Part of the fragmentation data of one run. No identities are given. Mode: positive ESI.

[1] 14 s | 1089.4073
"Mass","rel_int"
"126.0530","25"
"138.0566","37"
"168.0654","37"
"186.0762","15"
"204.0875","100"
"274.0975","17"
"366.1390","44"
"367.1431","17"
"407.1662","15"
"528.1882","27"

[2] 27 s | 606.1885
"Mass","rel_int"
"126.0790","14"
"128.0450","14"
"131.0356","3"
"141.0184","4"
"159.0303","8"
"172.0720","100"
"173.0756","13"
"217.1178","7"
"348.1035","92"
"349.1065","19"

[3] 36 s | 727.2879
"Mass","rel_int"
"167.0327","38"
"179.0328","29"
"186.0776","29"
"197.0435","27"
"204.0856","41"
"215.0572","28"
"274.0921","100"
"292.1014","34"
"300.1184","30"
"506.2459","36"

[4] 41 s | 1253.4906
"Mass","rel_int"
"186.0761","29"
"204.0876","100"
"274.0922","77"
"292.1024","59"
"306.1657","37"
"366.1407","22"
"495.1813","50"
"509.2414","25"
"657.2366","24"
"800.3396","24"

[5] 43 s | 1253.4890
"Mass","rel_int"
"126.0546","15"
"186.0775","41"
"204.0871","100"
"274.0928","75"
"292.1021","58"
"306.1666","33"
"495.1800","56"
"509.2470","27"
"657.2324","18"
"800.3374","21"

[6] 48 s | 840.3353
"Mass","rel_int"
"167.0349","34"
"197.0447","25"
"204.0866","21"
"217.1196","41"
"274.0919","100"
"275.0948","19"
"292.0988","26"
"480.2073","24"
"498.2204","19"
"732.3378","32"

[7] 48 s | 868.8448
"Mass","rel_int"
"167.0339","28"
"204.0858","26"
"217.1177","17"
"274.0924","100"
"275.0964","14"
"292.1041","31"
"555.2415","20"
"573.2510","35"
"603.2974","18"
"789.3594","20"

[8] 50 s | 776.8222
"Mass","rel_int"
"167.0354","42"
"186.0758","34"
"197.0427","36"
"204.0863","62"
"274.0908","100"
"275.0988","28"
"292.1017","40"
"399.1894","37"
"605.3121","35"
"606.3211","28"

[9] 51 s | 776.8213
"Mass","rel_int"
"167.0343","31"
"197.0449","31"
"204.0885","30"
"229.1197","33"
"274.0908","100"
"275.0945","25"
"292.1031","38"
"399.1881","28"
"605.3119","40"
"606.3141","23"

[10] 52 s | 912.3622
"Mass","rel_int"
"167.0346","22"
"197.0455","19"
"204.0877","30"
"215.0546","22"
"274.0925","100"
"275.0957","28"
"292.1038","51"
"603.2941","24"
"660.2839","26"
"876.3914","29"

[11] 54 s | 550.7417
"Mass","rel_int"
"121.0274","35"
"126.0543","28"
"138.0557","24"
"166.0519","25"
"167.0328","44"
"186.0756","21"
"204.0878","24"
"215.1402","100"
"217.1180","22"
"274.0937","20"

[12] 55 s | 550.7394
"Mass","rel_int"
"121.0281","34"
"138.0571","36"
"167.0340","24"
"179.0338","24"
"186.0761","36"
"197.0449","54"
"214.0666","25"
"215.1400","100"
"232.0801","30"
"274.0938","42"

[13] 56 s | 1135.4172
"Mass","rel_int"
"138.0553","29"
"168.0654","29"
"197.0461","14"
"204.0875","100"
"205.0903","17"
"274.0924","84"
"275.0956","17"
"292.1041","52"
"366.1384","75"
"657.2327","20"

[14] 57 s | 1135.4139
"Mass","rel_int"
"138.0552","20"
"168.0651","48"
"186.0766","20"
"204.0871","82"
"256.0807","12"
"274.0923","100"
"275.0947","16"
"292.1026","53"
"366.1395","62"
"657.2324","26"

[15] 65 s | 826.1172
"Mass","rel_int"
"118.0610","4"
"146.0595","6"
"188.0723","35"
"189.0792","8"
"205.0949","10"
"206.1051","4"
"621.9244","4"
"621.9398","7"
"622.0273","100"
"623.0329","15"

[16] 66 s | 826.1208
"Mass","rel_int"
"132.0860","6"
"146.0609","6"
"188.0707","41"
"189.0726","6"
"205.0966","15"
"274.0966","7"
"621.9059","9"
"621.9454","14"
"622.0289","100"
"623.0265","20"

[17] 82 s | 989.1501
"Mass","rel_int"
"147.0924","13"
"151.0885","13"
"174.0620","33"
"175.0871","19"
"204.0885","16"
"307.1102","58"
"308.1154","16"
"324.1372","100"
"325.1390","23"
"368.1292","33"

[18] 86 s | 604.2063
"Mass","rel_int"
"106.0639","21"
"147.0919","33"
"160.0418","24"
"174.0580","44"
"175.0880","56"
"189.0703","28"
"279.1141","26"
"307.1080","81"
"324.1378","100"
"325.1359","34"

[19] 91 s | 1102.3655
"Mass","rel_int"
"204.0857","8"
"209.0939","7"
"274.0903","9"
"279.1142","8"
"307.1114","16"
"324.1375","100"
"325.1387","18"
"326.1396","9"
"368.1271","72"
"369.1307","16"

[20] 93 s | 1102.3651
"Mass","rel_int"
"191.0865","9"
"204.0887","9"
"209.0925","9"
"274.0900","9"
"307.1125","20"
"324.1384","100"
"325.1393","20"
"326.1350","15"
"368.1261","78"
"369.1297","25"

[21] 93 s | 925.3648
"Mass","rel_int"
"175.0861","41"
"204.0875","38"
"274.0938","49"
"292.1039","30"
"307.1120","43"
"324.1373","100"
"325.1392","49"
"368.1247","41"
"495.1809","25"
"534.2780","90"

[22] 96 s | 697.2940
"Mass","rel_int"
"121.0268","34"
"126.0550","25"
"167.0345","70"
"179.0339","25"
"186.0771","25"
"197.0440","47"
"204.0877","28"
"274.0922","100"
"292.1053","32"
"446.2561","29"

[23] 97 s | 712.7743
"Mass","rel_int"
"126.0546","52"
"179.0354","69"
"186.0746","40"
"197.0425","39"
"204.0877","54"
"219.1353","59"
"274.0925","100"
"316.1047","72"
"334.1118","39"
"435.2063","46"

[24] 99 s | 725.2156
"Mass","rel_int"
"100.0751","63"
"100.1110","100"
"118.0866","20"
"127.0401","11"
"144.1033","71"
"145.1051","11"
"274.0923","10"
"329.0762","23"
"330.0812","11"
"360.1176","9"

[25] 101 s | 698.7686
"Mass","rel_int"
"167.0336","33"
"179.0345","16"
"197.0438","29"
"204.0883","33"
"247.1117","18"
"256.0811","22"
"274.0919","100"
"275.0962","16"
"292.1024","20"
"316.1331","17"

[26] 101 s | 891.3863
"Mass","rel_int"
"126.0543","17"
"138.0549","20"
"186.0763","53"
"204.0858","100"
"324.1400","12"
"366.1375","36"
"472.2404","71"
"473.2429","13"
"759.3862","40"
"760.3922","21"

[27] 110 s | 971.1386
"Mass","rel_int"
"106.0645","20"
"160.0434","14"
"174.0554","15"
"192.0477","19"
"211.0729","3"
"333.0905","3"
"350.1164","28"
"351.1203","5"
"622.0289","100"
"623.0320","12"

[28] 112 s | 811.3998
"Mass","rel_int"
"126.0544","23"
"144.0665","16"
"167.0346","21"
"186.0771","38"
"197.0452","20"
"204.0873","39"
"215.1397","19"
"274.0925","100"
"292.1024","22"
"751.4327","20"

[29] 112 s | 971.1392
"Mass","rel_int"
"106.0644","23"
"160.0422","20"
"174.0550","22"
"192.0484","23"
"204.0876","9"
"274.0948","10"
"333.0935","9"
"350.1160","36"
"622.0278","100"
"623.0317","13"

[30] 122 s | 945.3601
"Mass","rel_int"
"160.0434","100"
"161.0456","6"
"162.0392","3"
"191.0821","10"
"350.1170","49"
"351.1196","9"
"462.2666","17"
"463.2692","5"
"480.2758","7"
"498.2863","5"

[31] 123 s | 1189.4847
"Mass","rel_int"
"337.2526","11"
"462.2668","100"
"463.2701","25"
"480.2766","69"
"481.2798","18"
"498.2874","65"
"499.2911","14"
"516.2978","14"
"1013.5780","13"
"1031.5875","15"

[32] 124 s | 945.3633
"Mass","rel_int"
"160.0431","100"
"161.0464","9"
"191.0813","20"
"337.2534","11"
"350.1162","55"
"351.1186","11"
"462.2663","41"
"463.2706","12"
"480.2768","17"
"498.2857","9"

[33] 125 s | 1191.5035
"Mass","rel_int"
"337.2518","12"
"462.2672","100"
"463.2689","34"
"480.2777","67"
"481.2792","22"
"498.2878","66"
"499.2910","18"
"516.2974","16"
"1013.5800","12"
"1031.5890","14"

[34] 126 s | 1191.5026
"Mass","rel_int"
"337.2514","14"
"462.2669","100"
"463.2693","32"
"480.2766","100"
"481.2799","31"
"498.2876","67"
"499.2904","21"
"516.2967","16"
"1013.5793","14"
"1032.5938","11"

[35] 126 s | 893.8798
"Mass","rel_int"
"209.1329","16"
"337.2524","47"
"351.2303","12"
"462.2652","100"
"463.2699","36"
"476.2509","14"
"480.2745","77"
"481.2842","15"
"494.2538","17"
"498.2815","14"

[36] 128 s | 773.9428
"Mass","rel_int"
"126.0220","38"
"337.2524","22"
"338.2556","6"
"355.2630","16"
"462.2659","49"
"463.2692","15"
"480.2769","100"
"481.2798","30"
"482.2773","9"
"498.2863","12"

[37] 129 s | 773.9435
"Mass","rel_int"
"126.0219","46"
"319.2410","8"
"337.2522","29"
"355.2628","18"
"462.2664","58"
"463.2702","14"
"480.2768","100"
"481.2796","30"
"482.2762","9"
"498.2859","11"

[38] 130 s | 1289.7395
"Mass","rel_int"
"126.0221","17"
"462.2647","28"
"463.2674","14"
"480.2775","100"
"481.2785","33"
"482.2764","15"
"496.2734","16"
"498.2855","23"
"1031.5846","18"
"1032.5920","13"

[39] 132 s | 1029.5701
"Mass","rel_int"
"126.0210","40"
"460.2503","22"
"462.2635","30"
"464.2769","23"
"478.2611","69"
"479.2642","22"
"480.2753","41"
"496.2733","100"
"497.2750","35"
"498.2755","34"

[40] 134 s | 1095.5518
"Mass","rel_int"
"337.2527","16"
"462.2670","100"
"463.2690","25"
"464.2722","12"
"480.2761","57"
"481.2806","16"
"482.2816","8"
"498.2879","39"
"499.2892","10"
"516.2971","18"

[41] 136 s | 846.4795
"Mass","rel_int"
"126.0218","9"
"267.1745","10"
"337.2516","26"
"338.2532","13"
"462.2660","100"
"463.2696","33"
"464.2751","10"
"480.2783","45"
"481.2818","8"
"498.2823","11"

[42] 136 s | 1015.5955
"Mass","rel_int"
"337.2517","25"
"338.2553","7"
"462.2661","100"
"463.2679","35"
"464.2704","17"
"480.2772","37"
"481.2822","16"
"482.2805","7"
"498.2878","21"
"499.2930","8"

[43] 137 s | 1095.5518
"Mass","rel_int"
"337.2521","16"
"462.2662","100"
"463.2722","21"
"464.2775","15"
"480.2782","48"
"481.2785","13"
"482.2897","10"
"496.2738","8"
"498.2855","30"
"516.2949","18"

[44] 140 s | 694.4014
"Mass","rel_int"
"120.0810","11"
"157.0965","8"
"215.1389","100"
"226.1177","10"
"248.1422","11"
"258.1229","11"
"276.1353","9"
"302.1735","22"
"389.2189","10"
"486.2781","9"

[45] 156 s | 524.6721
"Mass","rel_int"
"106.0649","33"
"114.0368","38"
"160.0432","100"
"173.0712","19"
"191.0825","11"
"201.0655","34"
"213.0655","10"
"217.0660","13"
"259.0725","24"
"333.0898","41"

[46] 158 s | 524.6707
"Mass","rel_int"
"106.0648","31"
"114.0364","41"
"160.0424","100"
"173.0707","16"
"191.0811","12"
"201.0673","22"
"217.0637","12"
"259.0717","15"
"333.0929","43"
"411.2886","14"

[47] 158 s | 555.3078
"Mass","rel_int"
"85.0276","21"
"119.0818","26"
"144.1038","23"
"183.0648","27"
"203.1790","26"
"333.2051","30"
"454.2982","41"
"455.3091","34"
"456.3083","29"
"555.3115","100"

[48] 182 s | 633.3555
"Mass","rel_int"
"85.0283","18"
"119.0861","15"
"130.0870","21"
"145.1012","12"
"148.0969","11"
"164.0357","15"
"183.1152","11"
"318.2995","12"
"411.2517","13"
"633.3547","100"

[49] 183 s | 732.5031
"Mass","rel_int"
"184.0729","2"
"265.2558","1"
"270.2804","3"
"282.2800","17"
"283.2815","3"
"300.2899","25"
"301.2928","5"
"318.3008","100"
"319.3036","20"
"320.3045","3"

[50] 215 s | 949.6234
"Mass","rel_int"
"104.1062","23"
"105.1097","6"
"184.0740","52"
"459.2501","7"
"478.3297","12"
"496.3380","100"
"497.3416","26"
"498.3461","11"
"518.3231","18"
"519.3278","6"

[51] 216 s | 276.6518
"Mass","rel_int"
"86.0989","20"
"104.1065","32"
"124.9991","20"
"149.0129","19"
"162.9466","34"
"184.0737","100"
"190.9614","26"
"198.9634","24"
"216.9796","41"
"228.9791","24"

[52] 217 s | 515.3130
"Mass","rel_int"
"86.0961","3"
"104.1069","38"
"146.9820","21"
"184.0746","3"
"216.9798","3"
"313.2740","28"
"314.2771","4"
"459.2477","100"
"460.2514","10"
"478.3292","8"

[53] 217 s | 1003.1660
"Mass","rel_int"
"104.1069","40"
"184.0743","29"
"459.2477","24"
"478.3311","8"
"496.3396","100"
"497.3430","28"
"518.3212","82"
"519.3257","21"
"991.6713","16"
"992.6777","10"

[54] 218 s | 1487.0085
"Mass","rel_int"
"104.1067","8"
"184.0744","9"
"478.3276","4"
"496.3404","100"
"497.3429","23"
"498.3448","4"
"599.4395","3"
"991.6717","47"
"992.6754","26"
"993.6782","7"

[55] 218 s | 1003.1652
"Mass","rel_int"
"104.1062","29"
"184.0739","30"
"459.2479","22"
"460.2517","7"
"496.3387","100"
"497.3413","26"
"518.3204","69"
"519.3235","21"
"991.6686","13"
"992.6702","6"

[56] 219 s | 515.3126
"Mass","rel_int"
"86.0953","4"
"104.1068","39"
"146.9823","28"
"184.0732","4"
"216.9809","4"
"313.2734","28"
"314.2790","4"
"459.2477","100"
"460.2512","11"
"478.3285","8"

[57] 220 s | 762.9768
"Mass","rel_int"
"104.1066","35"
"124.9995","7"
"184.0738","100"
"185.0790","8"
"313.2753","10"
"459.2483","20"
"478.3329","8"
"496.3414","6"
"515.3148","8"
"518.3185","13"

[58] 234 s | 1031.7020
"Mass","rel_int"
"104.1071","65"
"184.0728","56"
"485.2606","9"
"510.3546","72"
"511.3584","30"
"522.3533","100"
"523.3592","25"
"524.3701","9"
"544.3373","23"
"1031.6974","16"

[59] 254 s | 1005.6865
"Mass","rel_int"
"184.0741","100"
"185.0777","8"
"341.3030","4"
"482.3201","3"
"504.3085","2"
"506.3572","2"
"524.3702","56"
"525.3732","16"
"526.2885","5"
"526.3773","2"

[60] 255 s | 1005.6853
"Mass","rel_int"
"104.1068","13"
"184.0741","100"
"185.0761","10"
"341.3029","8"
"482.3218","4"
"506.3606","7"
"524.3688","97"
"525.3725","25"
"526.2868","9"
"526.3754","6"

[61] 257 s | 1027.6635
"Mass","rel_int"
"104.1074","54"
"184.0740","11"
"487.2763","52"
"488.2801","10"
"506.3535","11"
"524.3651","16"
"546.2679","10"
"546.3515","100"
"547.3597","40"
"548.3489","12"

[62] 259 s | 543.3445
"Mass","rel_int"
"86.0967","3"
"104.1066","38"
"105.1102","2"
"146.9819","24"
"216.9824","3"
"341.3049","26"
"443.2475","4"
"487.2793","100"
"488.2814","14"
"506.3576","2"

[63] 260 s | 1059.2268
"Mass","rel_int"
"104.1069","40"
"184.0739","29"
"487.2802","22"
"488.2817","12"
"524.3712","100"
"525.3734","24"
"546.3509","67"
"547.3541","18"
"1047.7328","16"
"1048.7422","9"

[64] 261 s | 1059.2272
"Mass","rel_int"
"104.1070","54"
"184.0736","58"
"487.2790","27"
"524.3700","100"
"525.3704","29"
"526.3826","13"
"546.3516","74"
"547.3553","29"
"1047.7367","17"
"1048.7393","11"

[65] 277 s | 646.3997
"Mass","rel_int"
"163.0013","2"
"165.0913","4"
"166.0940","2"
"181.0129","2"
"199.0217","15"
"469.3647","100"
"470.3678","36"
"471.3706","11"
"628.3902","2"
"646.3993","7"

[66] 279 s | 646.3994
"Mass","rel_int"
"165.0905","5"
"181.0089","3"
"199.0222","12"
"468.3572","3"
"469.3647","100"
"470.2951","3"
"470.3676","37"
"471.3698","7"
"627.3902","3"
"646.4021","8"

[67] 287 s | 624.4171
"Mass","rel_int"
"165.0917","43"
"166.0951","5"
"331.9545","4"
"393.9717","5"
"455.9908","4"
"475.9931","5"
"477.9894","8"
"540.0063","16"
"558.0157","5"
"622.0284","100"

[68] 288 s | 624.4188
"Mass","rel_int"
"165.0913","29"
"166.0936","4"
"393.9684","6"
"413.9762","4"
"455.9864","6"
"475.9943","4"
"477.9889","6"
"540.0059","17"
"558.0167","6"
"622.0280","100"

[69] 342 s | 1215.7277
"Mass","rel_int"
"126.0532","7"
"138.0560","15"
"144.0642","11"
"168.0635","14"
"184.0719","8"
"186.0776","52"
"204.0877","88"
"205.0896","9"
"366.1386","100"
"367.1418","22"

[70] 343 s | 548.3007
"Mass","rel_int"
"95.0428","6"
"119.0568","6"
"119.0858","100"
"120.0888","16"
"133.0664","10"
"135.0789","13"
"199.1118","5"
"236.1515","7"
"263.1292","14"
"487.2780","6"

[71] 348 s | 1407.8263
"Mass","rel_int"
"126.0550","9"
"184.0722","15"
"186.0751","39"
"187.0859","10"
"204.0885","100"
"222.0291","9"
"366.1390","54"
"367.1352","17"
"460.2418","10"
"512.1967","75"

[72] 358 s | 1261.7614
"Mass","rel_int"
"144.0645","11"
"168.0663","6"
"186.0765","35"
"187.0819","8"
"204.0872","74"
"205.0909","11"
"366.1394","100"
"367.1426","18"
"368.1443","6"
"572.5223","9"

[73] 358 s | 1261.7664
"Mass","rel_int"
"126.0542","4"
"138.0549","7"
"144.0653","8"
"186.0766","43"
"187.0820","5"
"204.0878","76"
"205.0902","9"
"366.1397","100"
"367.1430","20"
"572.5248","5"

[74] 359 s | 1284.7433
"Mass","rel_int"
"184.0794","12"
"186.0761","12"
"204.0847","9"
"366.1368","26"
"369.1317","7"
"556.6614","7"
"741.1757","7"
"751.5668","6"
"782.5622","7"
"1284.7560","100"

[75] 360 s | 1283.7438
"Mass","rel_int"
"168.0702","8"
"186.0744","10"
"187.0812","6"
"204.0884","24"
"205.0897","6"
"366.1354","51"
"367.1420","7"
"369.1417","6"
"388.1208","7"
"1283.7467","100"

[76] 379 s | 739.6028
"Mass","rel_int"
"184.0739","100"
"185.0741","20"
"188.0803","10"
"249.0599","10"
"337.2472","10"
"381.2936","34"
"382.3013","13"
"480.2768","10"
"601.5096","14"
"737.4910","11"

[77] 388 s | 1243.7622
"Mass","rel_int"
"126.0566","7"
"168.0680","7"
"186.0771","40"
"204.0876","92"
"205.0911","10"
"264.2691","8"
"366.1402","100"
"367.1439","21"
"368.1457","9"
"536.4987","8"

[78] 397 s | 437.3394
"Mass","rel_int"
"97.1002","5"
"107.0877","7"
"109.1043","6"
"139.0440","5"
"186.8900","5"
"264.8690","5"
"419.3315","5"
"435.1906","5"
"435.3264","11"
"437.3383","100"

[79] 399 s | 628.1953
"Mass","rel_int"
"223.0648","69"
"225.0437","71"
"285.0103","78"
"299.0610","69"
"303.0205","29"
"355.0683","100"
"356.0687","32"
"357.0648","25"
"359.0294","41"
"373.0812","24"

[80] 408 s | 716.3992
"Mass","rel_int"
"111.0435","8"
"119.0852","100"
"120.0883","13"
"129.0573","9"
"133.0643","8"
"184.0706","10"
"237.0972","9"
"303.1841","17"
"304.1758","9"
"699.3646","9"

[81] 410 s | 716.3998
"Mass","rel_int"
"91.0553","23"
"111.0423","16"
"119.0848","100"
"120.0895","23"
"133.0649","12"
"157.0957","13"
"184.0744","66"
"237.0938","15"
"303.1780","13"
"575.5021","19"

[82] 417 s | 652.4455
"Mass","rel_int"
"178.1207","8"
"218.1059","3"
"218.1543","100"
"219.1567","15"
"220.1637","6"
"435.2126","3"
"435.3023","82"
"436.3040","30"
"437.3077","6"
"637.4022","3"

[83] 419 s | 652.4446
"Mass","rel_int"
"178.1219","12"
"218.1546","99"
"219.1560","22"
"246.0988","10"
"264.2710","13"
"435.3005","100"
"436.3069","29"
"437.3088","10"
"468.2999","10"
"561.3790","10"

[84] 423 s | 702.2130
"Mass","rel_int"
"167.0565","18"
"223.0638","49"
"225.0447","29"
"285.0115","27"
"299.0620","52"
"355.0699","100"
"356.0705","31"
"357.0695","19"
"359.0286","42"
"371.1027","18"

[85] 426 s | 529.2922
"Mass","rel_int"
"50.0758","6"
"109.0980","5"
"124.0886","5"
"142.9389","100"
"143.9353","7"
"144.9359","14"
"160.9522","10"
"162.0615","6"
"181.0506","6"
"511.2854","5"

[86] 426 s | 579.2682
"Mass","rel_int"
"142.9394","40"
"144.9405","7"
"164.9205","100"
"173.1353","7"
"182.9360","5"
"210.9257","7"
"310.3125","6"
"477.4067","7"
"511.2868","9"
"512.3177","7"

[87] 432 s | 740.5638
"Mass","rel_int"
"164.9144","16"
"184.0727","13"
"191.0948","7"
"226.1578","8"
"265.7835","8"
"336.2622","7"
"603.8776","8"
"629.4025","8"
"737.5052","9"
"740.5632","100"

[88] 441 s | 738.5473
"Mass","rel_int"
"164.9174","29"
"173.0958","5"
"177.1170","5"
"295.0999","4"
"367.2653","4"
"485.3272","4"
"621.4142","4"
"701.4572","4"
"707.4190","4"
"738.5491","100"

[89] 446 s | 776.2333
"Mass","rel_int"
"167.0540","35"
"223.0648","60"
"281.0512","30"
"299.0640","61"
"355.0707","100"
"356.0690","51"
"359.0267","67"
"371.1007","36"
"373.0827","27"
"429.0874","25"

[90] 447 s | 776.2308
"Mass","rel_int"
"223.0645","37"
"225.0443","23"
"285.0109","35"
"299.0626","49"
"355.0709","100"
"356.0712","34"
"357.0697","26"
"359.0292","42"
"371.1003","30"
"373.0858","24"

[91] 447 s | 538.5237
"Mass","rel_int"
"252.2695","6"
"256.2594","4"
"264.2685","55"
"265.2743","10"
"281.2943","13"
"282.2799","100"
"283.2824","24"
"284.2839","9"
"299.3059","12"
"300.3063","5"

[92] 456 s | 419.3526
"Mass","rel_int"
"99.0487","3"
"111.0477","3"
"125.0618","10"
"141.0579","3"
"146.9880","3"
"153.0552","100"
"154.0593","10"
"155.0568","3"
"207.1007","3"
"419.3495","4"

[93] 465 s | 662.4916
"Mass","rel_int"
"218.9246","10"
"226.9420","8"
"232.8947","8"
"250.2504","10"
"293.1808","7"
"358.2466","8"
"465.3529","8"
"594.5055","100"
"595.4361","17"
"595.5079","46"

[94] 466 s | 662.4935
"Mass","rel_int"
"90.9792","10"
"135.1154","11"
"226.9464","10"
"301.2969","10"
"340.2803","11"
"351.2330","11"
"569.6906","10"
"594.5054","100"
"595.5082","40"
"596.5133","30"

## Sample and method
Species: Mus musculus
Mass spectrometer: impact
Genotype: ApoE knockout
Material: feces
Project: ApoE-Knockout Mice Hypoxia Antibiotics
MassIVE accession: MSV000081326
